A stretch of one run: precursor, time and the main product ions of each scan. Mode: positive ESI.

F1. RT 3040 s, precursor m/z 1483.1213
ms2 = [(703.5811, 44.6), (780.6090, 79.5), (794.6055, 8.1), (963.6133, 100.0)]

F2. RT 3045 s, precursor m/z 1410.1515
ms2 = [(98.9840, 5.0), (124.9999, 11.5), (184.0736, 100.0), (185.0772, 17.8), (186.0778, 7.7)]

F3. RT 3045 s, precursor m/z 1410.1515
ms2 = [(703.6528, 42.7), (704.6740, 94.3), (705.6655, 100.0), (706.6537, 53.5), (707.6680, 8.7), (718.7124, 3.5), (719.7261, 4.5), (720.6478, 3.4), (886.7827, 16.1), (887.7560, 53.1), (888.7294, 75.3), (889.7118, 54.8), (890.7219, 9.9)]

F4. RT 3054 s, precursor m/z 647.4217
ms2 = [(479.2346, 7.8), (535.2982, 55.7), (591.3608, 100.0), (647.4233, 85.9)]

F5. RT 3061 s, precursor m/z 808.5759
ms2 = [(184.0202, 100.0), (185.0328, 25.0), (186.0452, 12.1), (255.2799, 3.5), (623.6070, 7.3), (654.7408, 3.4), (726.6436, 16.7), (749.6567, 10.2), (750.5740, 3.1), (791.6556, 3.5)]

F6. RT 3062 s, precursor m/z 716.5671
ms2 = [(183.9855, 21.6), (536.5863, 19.2), (575.5900, 14.1), (657.5565, 3.5), (658.6329, 3.6), (698.6082, 100.0), (699.5689, 11.0)]

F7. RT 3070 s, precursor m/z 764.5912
ms2 = [(95.0855, 3.2), (184.0737, 100.0), (337.2742, 12.4), (579.5272, 6.7), (623.5046, 19.5), (666.4606, 11.8)]

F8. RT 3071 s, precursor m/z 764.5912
ms2 = [(183.9615, 8.9), (577.5922, 5.0), (578.5980, 6.2), (579.6083, 38.6), (623.5863, 100.0), (666.5178, 12.3), (706.5658, 70.8)]

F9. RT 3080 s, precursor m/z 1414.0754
ms2 = [(706.6929, 86.0), (707.5857, 100.0), (708.5475, 17.2), (720.6663, 11.9), (721.6251, 14.2), (889.6292, 4.6), (890.6776, 6.6), (1354.0526, 3.7)]

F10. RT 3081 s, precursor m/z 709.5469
ms2 = [(184.0737, 100.0), (185.0772, 37.0), (186.0780, 30.6), (187.0816, 3.9)]

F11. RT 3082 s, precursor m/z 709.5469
ms2 = [(184.0221, 100.0), (185.0000, 35.5), (186.0052, 22.6)]

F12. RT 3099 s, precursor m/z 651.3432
ms2 = [(277.2738, 14.3), (295.2633, 100.0), (322.0310, 52.5), (341.3391, 11.5), (595.5356, 3.5), (632.6604, 9.2), (633.7527, 28.8), (634.3895, 97.7)]

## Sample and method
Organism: Homo sapiens
MS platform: LTQ Orbitrap Velos
Method: lipidomics, positive mode
Treatment: MERS-CoV delta16 mutant infection
Material: Calu-3 2B4 cells
Time: 0 hours
Project: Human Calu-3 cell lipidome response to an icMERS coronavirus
